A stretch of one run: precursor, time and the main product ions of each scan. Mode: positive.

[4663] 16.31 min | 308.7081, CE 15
moz = [251.132, 250.145, 249.160, 249.153, 222.167, 221.129, 218.119, 206.121, 179.106, 168.123, 168.104, 165.165, 153.005, 136.073, 114.092, 93.072, 81.069, 77.040]
rel_int = [82, 76, 100, 78, 43, 40, 45, 40, 54, 36, 36, 35, 50, 71, 41, 33, 56, 47]

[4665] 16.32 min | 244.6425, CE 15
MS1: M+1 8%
moz = [232.106, 221.163, 208.031, 205.093, 203.081, 193.095, 191.004, 190.956, 188.989, 187.127, 163.090, 143.117, 126.093, 117.071, 108.083, 93.070]
rel_int = [38, 28, 43, 88, 50, 38, 77, 25, 25, 33, 23, 85, 38, 63, 100, 58]

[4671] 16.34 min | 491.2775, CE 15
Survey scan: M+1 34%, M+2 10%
moz = [491.278, 434.206, 433.208, 432.697, 432.204, 432.181, 415.202, 414.194, 386.197, 367.295, 309.708, 295.180, 295.169, 294.170, 276.161, 266.177, 249.165, 119.085]
rel_int = [30, 14, 45, 8, 100, 4, 4, 12, 4, 7, 5, 4, 7, 25, 4, 7, 5, 4]

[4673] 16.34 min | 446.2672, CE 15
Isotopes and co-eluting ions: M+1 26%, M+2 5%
moz = [446.267, 389.180, 388.208, 388.178, 387.193, 267.174, 249.160, 223.155, 222.149, 221.164, 165.091, 164.107, 137.072, 136.114, 134.097, 112.075, 109.040, 97.102]
rel_int = [11, 21, 3, 100, 48, 3, 9, 5, 41, 4, 11, 7, 19, 3, 3, 5, 9, 5]

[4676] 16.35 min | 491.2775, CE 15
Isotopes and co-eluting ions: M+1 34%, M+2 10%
moz = [491.277, 434.202, 433.206, 432.205, 414.192, 386.207, 386.198, 322.869, 294.169, 276.155, 267.180, 219.103, 208.131, 191.106, 163.113, 156.965, 153.114, 107.086]
rel_int = [33, 5, 32, 100, 6, 3, 8, 3, 25, 5, 3, 6, 3, 4, 4, 3, 3, 3]

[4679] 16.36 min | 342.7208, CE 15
moz = [315.694, 313.182, 292.699, 292.166, 284.205, 280.691, 277.153, 258.173, 253.110, 241.180, 240.231, 240.113, 219.080, 184.089, 146.029, 144.087, 138.060, 134.994]
rel_int = [55, 100, 31, 38, 34, 37, 33, 40, 44, 41, 40, 44, 49, 33, 33, 33, 46, 64]

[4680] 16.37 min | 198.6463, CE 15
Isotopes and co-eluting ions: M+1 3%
moz = [189.054, 182.134, 178.034, 164.809, 157.074, 137.088, 131.085, 123.093, 102.033, 101.953, 75.046]
rel_int = [58, 81, 38, 94, 31, 100, 38, 38, 96, 50, 31]

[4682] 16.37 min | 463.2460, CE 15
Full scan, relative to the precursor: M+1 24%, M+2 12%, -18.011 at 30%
moz = [463.248, 435.724, 424.212, 405.174, 404.180, 404.171, 364.295, 300.939, 266.140, 259.062, 237.120, 220.160, 204.796, 182.117, 139.007, 111.080, 108.887, 91.053]
rel_int = [44, 26, 12, 33, 59, 100, 12, 13, 12, 13, 12, 18, 22, 12, 14, 19, 12, 21]

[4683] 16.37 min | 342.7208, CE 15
moz = [342.718, 335.191, 313.182, 312.176, 304.203, 290.016, 280.149, 251.172, 231.155, 224.131, 203.115, 201.090, 192.981, 178.126, 136.085, 117.071, 109.101, 96.045]
rel_int = [45, 74, 77, 41, 55, 71, 45, 52, 100, 61, 64, 46, 43, 50, 52, 39, 64, 49]

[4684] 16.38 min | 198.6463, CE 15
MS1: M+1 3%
moz = [189.055, 179.063, 166.086, 163.056, 144.080, 137.061, 136.080, 113.058, 112.076]
rel_int = [21, 100, 53, 26, 42, 27, 59, 21, 19]

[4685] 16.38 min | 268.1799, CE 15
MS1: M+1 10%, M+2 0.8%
moz = [260.094, 240.121, 238.058, 236.125, 226.152, 217.859, 212.126, 208.135, 194.120, 168.101, 156.866, 139.095, 138.093, 135.120, 122.097, 121.104, 81.070, 65.041]
rel_int = [25, 100, 27, 54, 51, 25, 25, 23, 32, 42, 30, 25, 39, 29, 27, 32, 25, 24]

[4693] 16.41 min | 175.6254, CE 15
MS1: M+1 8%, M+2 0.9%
moz = [166.958, 166.086, 160.811, 149.030, 143.119, 132.170, 130.991, 116.904, 107.925, 104.136, 102.090, 100.003, 94.056, 93.034, 88.983, 79.054, 71.019, 68.931]
rel_int = [41, 25, 46, 59, 29, 25, 36, 24, 62, 30, 41, 100, 71, 44, 31, 24, 38, 97]

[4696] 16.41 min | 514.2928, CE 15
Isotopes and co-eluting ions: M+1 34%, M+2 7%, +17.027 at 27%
moz = [514.294, 456.241, 456.224, 455.224, 454.235, 427.678, 420.247, 396.202, 335.200, 317.199, 307.199, 289.189, 250.164, 194.102, 193.095, 178.090, 171.139, 133.104]
rel_int = [100, 7, 13, 64, 23, 13, 5, 6, 11, 6, 6, 16, 6, 5, 18, 10, 8, 8]

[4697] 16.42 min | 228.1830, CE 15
moz = [226.143, 210.992, 208.129, 173.093, 170.120, 156.084, 154.122, 151.060, 149.098, 146.936, 142.065, 140.107, 139.055, 126.094, 121.101, 109.068, 109.028, 104.049]
rel_int = [44, 33, 63, 35, 100, 44, 36, 30, 52, 31, 45, 34, 29, 32, 31, 30, 51, 45]

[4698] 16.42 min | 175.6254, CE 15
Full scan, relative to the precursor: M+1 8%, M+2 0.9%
moz = [161.077, 143.120]
rel_int = [49, 100]

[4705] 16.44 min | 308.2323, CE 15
moz = [308.234, 279.169, 275.194, 251.135, 250.166, 250.159, 250.145, 249.160, 222.146, 219.162, 215.133, 194.151, 194.124, 153.102, 134.992, 124.076, 122.071, 78.986]
rel_int = [25, 90, 27, 45, 26, 29, 34, 100, 24, 54, 25, 26, 32, 27, 31, 32, 32, 30]

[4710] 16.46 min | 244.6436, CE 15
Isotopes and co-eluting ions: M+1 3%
moz = [207.079, 206.117, 194.080, 191.000, 181.998, 166.089, 165.101, 164.901, 160.955, 153.856, 138.089, 117.142, 56.051]
rel_int = [13, 13, 87, 72, 100, 26, 22, 13, 15, 35, 18, 25, 77]

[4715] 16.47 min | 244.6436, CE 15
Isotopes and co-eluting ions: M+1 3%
moz = [233.129, 217.132, 213.016, 212.012, 207.031, 191.003, 190.992, 180.102, 161.094, 160.116, 160.110, 158.950, 130.064, 126.093, 124.075, 120.054, 117.139]
rel_int = [20, 40, 51, 23, 100, 77, 88, 50, 58, 48, 14, 27, 27, 24, 31, 29, 20]

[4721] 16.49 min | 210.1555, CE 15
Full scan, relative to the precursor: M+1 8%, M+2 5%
moz = [186.893, 178.928, 175.098, 162.069, 162.058, 154.920, 150.144, 137.920, 129.149, 121.042, 118.958, 100.990, 98.127, 84.087, 74.002, 70.069, 69.065, 65.978]
rel_int = [51, 51, 50, 47, 46, 69, 51, 38, 100, 64, 46, 69, 47, 96, 41, 83, 49, 53]

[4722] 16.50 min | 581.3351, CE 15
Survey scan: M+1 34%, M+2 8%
moz = [581.336, 579.246, 559.901, 524.278, 523.274, 522.260, 506.095, 494.407, 468.702, 409.817, 376.138, 358.208, 327.143, 302.080, 247.145, 193.214, 180.100, 148.113]
rel_int = [100, 7, 6, 8, 9, 53, 8, 13, 6, 7, 6, 7, 6, 7, 10, 8, 10, 10]

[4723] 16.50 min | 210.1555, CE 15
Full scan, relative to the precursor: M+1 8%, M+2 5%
moz = [180.140, 171.114, 144.961, 123.053, 111.992, 106.086, 105.070, 75.106]
rel_int = [100, 61, 33, 83, 28, 35, 36, 65]

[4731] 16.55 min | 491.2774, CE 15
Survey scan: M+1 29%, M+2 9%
moz = [491.278, 434.221, 434.210, 434.197, 433.209, 432.204, 425.232, 414.191, 386.203, 340.180, 295.172, 294.170, 276.158, 191.105, 181.121, 163.111, 162.131, 138.054]
rel_int = [26, 3, 5, 6, 27, 100, 3, 7, 8, 3, 6, 24, 9, 3, 3, 6, 4, 3]

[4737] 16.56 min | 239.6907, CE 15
moz = [235.143, 231.968, 210.154, 191.081, 151.081, 150.092, 150.055, 147.047, 138.090, 137.097, 137.071, 136.077, 112.077, 105.034, 97.055, 84.878, 84.043, 58.066]
rel_int = [72, 55, 89, 100, 89, 56, 65, 66, 75, 62, 83, 87, 62, 82, 61, 54, 61, 66]

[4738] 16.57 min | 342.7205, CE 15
moz = [318.950, 315.191, 314.687, 313.685, 313.187, 312.211, 293.182, 283.175, 253.155, 244.166, 227.138, 224.092, 209.132, 193.131, 181.077, 168.103, 135.081, 116.984]
rel_int = [60, 67, 96, 98, 82, 57, 66, 100, 76, 89, 53, 76, 58, 51, 65, 54, 55, 51]

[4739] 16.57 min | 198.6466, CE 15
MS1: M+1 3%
moz = [189.060, 187.095, 177.824, 144.929, 143.118, 113.102, 96.043, 74.097]
rel_int = [100, 68, 94, 54, 52, 90, 61, 58]

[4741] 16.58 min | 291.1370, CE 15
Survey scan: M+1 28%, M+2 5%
moz = [291.137, 282.250, 265.198, 252.952, 242.243, 237.135, 234.110, 211.994, 190.061, 187.132, 187.042, 180.171, 168.080, 163.114, 125.107, 106.074, 93.072, 81.067]
rel_int = [37, 5, 8, 7, 9, 6, 14, 6, 17, 8, 8, 10, 10, 6, 100, 6, 7, 8]

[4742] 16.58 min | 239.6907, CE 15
moz = [238.129, 233.132, 210.155, 206.094, 201.152, 194.155, 193.101, 192.980, 189.057, 181.118, 181.089, 178.124, 177.065, 176.106, 141.108, 137.079, 136.080, 69.035]
rel_int = [34, 20, 51, 43, 38, 20, 21, 22, 19, 100, 20, 20, 34, 26, 36, 39, 29, 34]

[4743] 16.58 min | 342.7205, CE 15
moz = [314.185, 313.186, 304.210, 290.099, 283.153, 275.169, 267.173, 250.972, 167.090, 160.113, 156.094, 145.102, 135.082, 125.107, 96.088, 91.055, 79.053, 57.053]
rel_int = [23, 100, 38, 47, 28, 21, 22, 41, 23, 61, 25, 31, 21, 29, 19, 28, 22, 34]

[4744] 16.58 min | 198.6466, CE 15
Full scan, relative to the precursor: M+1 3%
moz = [167.126, 150.096, 136.076, 99.045]
rel_int = [100, 23, 66, 66]

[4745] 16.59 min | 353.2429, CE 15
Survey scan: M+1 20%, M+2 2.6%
moz = [353.239, 321.917, 295.183, 295.174, 294.699, 294.168, 293.166, 267.143, 254.181, 248.166, 205.149, 180.109, 163.114, 147.116, 135.118, 134.105, 133.101, 124.076]
rel_int = [18, 6, 9, 9, 9, 100, 14, 8, 6, 7, 11, 6, 14, 7, 8, 7, 8, 5]

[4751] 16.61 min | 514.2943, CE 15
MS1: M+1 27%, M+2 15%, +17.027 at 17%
moz = [514.294, 477.739, 456.224, 455.235, 455.220, 454.236, 427.231, 427.224, 335.196, 289.193, 288.173, 261.161, 232.133, 204.136, 193.095, 137.075, 132.096, 112.076]
rel_int = [100, 8, 34, 43, 59, 33, 10, 26, 14, 11, 12, 8, 17, 12, 8, 9, 10, 10]

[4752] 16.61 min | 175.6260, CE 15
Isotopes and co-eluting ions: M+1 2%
moz = [151.101, 121.067, 96.088, 93.070, 65.040]
rel_int = [49, 78, 100, 73, 41]

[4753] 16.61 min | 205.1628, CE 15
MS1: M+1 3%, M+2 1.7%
moz = [178.084, 177.055, 167.090, 164.070, 150.091, 143.118, 143.001, 133.102, 122.059, 121.068, 121.064, 118.076, 117.894, 106.074, 105.090, 96.047, 79.053, 67.053]
rel_int = [22, 19, 22, 36, 26, 100, 20, 58, 22, 31, 39, 27, 17, 28, 21, 17, 18, 16]

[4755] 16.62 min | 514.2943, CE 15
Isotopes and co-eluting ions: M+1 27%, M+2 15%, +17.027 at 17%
moz = [514.292, 457.218, 456.239, 456.231, 456.219, 455.243, 455.222, 454.235, 438.071, 427.227, 307.204, 291.199, 275.174, 249.164, 231.149, 180.102, 176.145, 161.132]
rel_int = [100, 21, 12, 18, 21, 13, 95, 15, 8, 8, 10, 8, 10, 9, 7, 10, 7, 11]

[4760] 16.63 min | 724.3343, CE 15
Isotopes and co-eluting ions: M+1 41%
moz = [724.330, 698.529, 690.159, 621.275, 508.960, 439.513, 436.179, 390.008, 386.191, 363.163, 345.155, 220.134, 180.107, 173.083, 155.071, 87.046, 70.037, 69.033]
rel_int = [33, 29, 22, 19, 59, 18, 23, 26, 22, 23, 23, 34, 21, 21, 100, 33, 48, 82]

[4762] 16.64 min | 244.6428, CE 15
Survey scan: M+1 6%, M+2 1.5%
moz = [234.110, 209.010, 207.033, 205.135, 192.980, 191.001, 190.124, 164.069, 163.114, 160.954, 150.063, 149.057, 117.074, 112.076, 110.008, 108.998, 79.056, 65.998]
rel_int = [13, 18, 50, 18, 15, 100, 12, 17, 22, 17, 15, 13, 12, 38, 15, 23, 23, 13]

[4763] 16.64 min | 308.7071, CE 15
moz = [279.171, 272.169, 251.138, 250.163, 250.150, 250.135, 249.160, 235.143, 196.155, 194.081, 181.139, 153.005, 136.077, 134.992, 124.077, 112.075, 97.068, 67.042]
rel_int = [63, 35, 53, 46, 52, 29, 100, 38, 25, 31, 31, 93, 25, 32, 39, 27, 33, 27]

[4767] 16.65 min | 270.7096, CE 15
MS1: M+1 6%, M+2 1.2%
moz = [252.125, 242.161, 241.170, 234.149, 225.128, 215.106, 206.118, 166.121, 166.089, 155.094, 121.066, 112.075, 109.064, 108.013, 95.088, 95.019, 93.070, 81.061]
rel_int = [77, 62, 75, 78, 54, 61, 83, 98, 44, 82, 53, 100, 49, 50, 46, 62, 67, 44]

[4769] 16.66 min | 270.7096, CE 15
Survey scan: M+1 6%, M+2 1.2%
moz = [252.122, 249.161, 245.151, 215.108, 209.147, 196.096, 195.066, 156.103, 150.092, 149.059, 140.090, 134.096, 122.095, 121.065, 114.091, 107.053, 106.077, 62.908]
rel_int = [79, 42, 52, 76, 78, 45, 55, 45, 39, 100, 59, 51, 47, 52, 38, 52, 36, 78]

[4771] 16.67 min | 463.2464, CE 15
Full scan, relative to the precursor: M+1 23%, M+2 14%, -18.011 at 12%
moz = [463.243, 455.765, 440.207, 435.724, 435.014, 425.404, 413.946, 405.175, 404.172, 384.166, 379.260, 351.003, 338.881, 336.271, 319.109, 207.818, 153.091, 119.109]
rel_int = [18, 14, 11, 9, 13, 10, 10, 10, 100, 13, 10, 9, 12, 9, 12, 14, 18, 15]

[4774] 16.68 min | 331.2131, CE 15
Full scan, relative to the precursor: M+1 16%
moz = [301.678, 291.136, 272.139, 269.700, 259.315, 254.782, 223.820, 208.251, 203.122, 196.113, 189.129, 173.793, 172.121, 170.155, 156.931, 147.052, 125.108, 112.075]
rel_int = [64, 49, 84, 44, 47, 44, 59, 45, 42, 42, 58, 58, 54, 41, 72, 84, 100, 66]

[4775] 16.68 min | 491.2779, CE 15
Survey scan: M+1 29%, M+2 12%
moz = [491.282, 491.271, 434.215, 434.198, 433.213, 433.205, 432.203, 414.191, 396.186, 386.203, 295.170, 294.172, 276.159, 191.109, 191.103, 156.066, 112.076, 107.085]
rel_int = [31, 20, 6, 7, 10, 27, 100, 9, 6, 6, 9, 17, 9, 6, 7, 6, 5, 6]

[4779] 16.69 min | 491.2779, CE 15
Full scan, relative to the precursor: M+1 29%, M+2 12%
moz = [491.277, 435.215, 434.267, 434.212, 434.192, 433.441, 433.207, 432.204, 414.196, 386.196, 295.175, 294.173, 294.166, 276.091, 266.180, 247.181, 191.105, 163.112]
rel_int = [36, 3, 3, 5, 3, 3, 25, 100, 6, 6, 3, 8, 9, 3, 3, 3, 5, 7]

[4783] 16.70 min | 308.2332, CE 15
moz = [308.232, 291.172, 279.172, 276.913, 249.161, 221.166, 218.178, 210.152, 193.133, 190.127, 189.142, 150.879, 135.996, 128.053, 121.103, 121.065, 112.084, 111.149]
rel_int = [34, 15, 71, 17, 100, 22, 15, 16, 29, 21, 14, 17, 33, 14, 15, 24, 16, 15]

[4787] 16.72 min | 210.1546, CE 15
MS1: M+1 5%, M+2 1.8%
moz = [199.104, 196.114, 164.827, 161.933, 157.089, 156.128, 143.984, 131.065, 127.938, 124.914, 121.064, 96.944, 82.090, 77.931, 77.885, 74.879, 71.085, 62.092]
rel_int = [97, 27, 24, 17, 44, 17, 26, 52, 23, 16, 16, 16, 28, 100, 52, 23, 20, 17]

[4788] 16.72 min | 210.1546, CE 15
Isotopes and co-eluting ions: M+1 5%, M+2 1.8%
moz = [207.811, 189.054, 153.001, 147.103, 142.847, 124.042, 77.040]
rel_int = [70, 100, 67, 70, 43, 87, 52]

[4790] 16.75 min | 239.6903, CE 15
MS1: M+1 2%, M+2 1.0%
moz = [233.920, 227.056, 223.897, 222.954, 222.136, 217.100, 210.160, 178.123, 165.960, 163.922, 163.094, 155.090, 137.071, 112.077, 109.065, 98.105, 97.104, 51.994]
rel_int = [39, 54, 53, 55, 33, 40, 69, 66, 62, 37, 47, 35, 32, 96, 100, 36, 36, 34]

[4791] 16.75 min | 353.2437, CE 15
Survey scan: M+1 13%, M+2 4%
moz = [353.243, 295.174, 295.169, 294.173, 279.181, 194.085, 180.102, 179.053, 165.125, 152.109, 148.042, 135.116, 125.113, 121.064, 107.075, 95.085, 91.055, 84.046]
rel_int = [29, 16, 16, 100, 35, 14, 14, 17, 25, 19, 18, 30, 13, 14, 15, 14, 22, 12]

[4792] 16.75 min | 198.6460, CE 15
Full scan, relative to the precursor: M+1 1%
moz = [190.846, 178.072, 171.856, 138.089, 131.087, 116.946, 93.073]
rel_int = [55, 85, 49, 100, 57, 63, 34]

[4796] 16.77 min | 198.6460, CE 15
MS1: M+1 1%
moz = [194.114, 168.100, 158.957, 154.123, 143.120, 143.083, 123.083, 84.081]
rel_int = [84, 84, 61, 55, 59, 36, 100, 48]

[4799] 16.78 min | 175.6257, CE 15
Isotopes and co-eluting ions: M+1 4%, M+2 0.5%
moz = [166.097, 163.095, 151.943, 148.111, 147.071, 140.155, 136.039, 131.057, 128.941, 126.008, 112.879, 98.106, 94.919, 92.059, 90.026, 83.063, 82.901, 68.026]
rel_int = [33, 21, 33, 18, 24, 31, 23, 16, 16, 36, 36, 100, 20, 22, 16, 31, 27, 19]

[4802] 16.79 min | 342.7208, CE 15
moz = [314.190, 313.685, 313.187, 244.171, 244.147, 241.121, 240.178, 219.087, 178.084, 171.110, 168.102, 166.085, 161.097, 152.068, 151.029, 149.071, 107.089, 78.984]
rel_int = [41, 90, 80, 100, 45, 46, 41, 37, 72, 38, 33, 38, 45, 48, 58, 44, 55, 53]

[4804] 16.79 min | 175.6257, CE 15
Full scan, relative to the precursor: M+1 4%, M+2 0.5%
moz = [120.081, 108.076, 94.075, 81.597, 53.113]
rel_int = [22, 26, 34, 85, 100]

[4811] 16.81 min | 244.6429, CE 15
moz = [206.188, 202.103, 194.182, 192.996, 191.003, 189.103, 189.024, 175.979, 153.090, 150.057, 146.089, 127.096, 126.090, 118.052, 82.993, 78.986, 63.975, 53.055]
rel_int = [40, 28, 51, 20, 84, 68, 28, 100, 40, 26, 28, 37, 24, 43, 21, 35, 18, 18]

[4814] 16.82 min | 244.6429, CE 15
moz = [233.131, 222.191, 221.033, 217.089, 207.222, 207.032, 206.112, 191.003, 190.997, 185.825, 166.928, 152.107, 150.091, 149.100, 148.109, 147.082, 143.120, 121.068]
rel_int = [15, 58, 24, 43, 12, 33, 15, 42, 20, 29, 28, 69, 39, 100, 28, 20, 38, 17]

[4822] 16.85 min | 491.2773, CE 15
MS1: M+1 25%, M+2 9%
moz = [491.276, 460.716, 433.209, 432.204, 414.191, 386.200, 295.170, 294.168, 276.157, 266.170, 248.166, 237.112, 191.110, 191.106, 163.111, 134.101, 119.086, 99.010]
rel_int = [48, 5, 29, 100, 4, 7, 3, 24, 5, 4, 7, 5, 6, 3, 8, 3, 6, 5]

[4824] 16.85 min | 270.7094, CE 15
moz = [253.154, 252.126, 252.120, 251.137, 224.131, 212.124, 209.138, 208.133, 206.115, 180.102, 179.126, 168.106, 166.086, 143.117, 133.101, 112.076, 100.077, 88.078]
rel_int = [32, 32, 100, 23, 39, 28, 21, 25, 23, 33, 20, 20, 31, 32, 21, 43, 33, 22]

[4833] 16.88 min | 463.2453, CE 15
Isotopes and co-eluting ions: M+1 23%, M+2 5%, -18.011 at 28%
moz = [463.241, 455.377, 447.432, 441.316, 435.716, 426.204, 417.815, 404.173, 388.179, 331.114, 267.881, 266.140, 238.144, 236.128, 128.069, 114.123, 105.069, 78.986]
rel_int = [42, 6, 6, 7, 9, 14, 7, 100, 12, 25, 9, 26, 7, 9, 9, 14, 6, 18]

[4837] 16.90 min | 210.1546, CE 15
moz = [205.099, 196.126, 161.073, 120.043, 96.079, 94.066, 92.893, 83.115]
rel_int = [17, 13, 15, 13, 15, 100, 79, 12]

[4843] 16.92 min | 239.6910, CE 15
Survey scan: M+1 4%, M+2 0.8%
moz = [227.199, 219.114, 213.820, 210.153, 208.762, 192.098, 190.122, 174.038, 171.079, 151.878, 123.056, 120.083, 120.010, 112.074, 91.971, 91.127, 86.928, 85.999]
rel_int = [27, 37, 70, 27, 23, 22, 33, 30, 37, 100, 36, 30, 25, 44, 33, 27, 25, 33]

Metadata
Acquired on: Waters SYNAPT G2-S
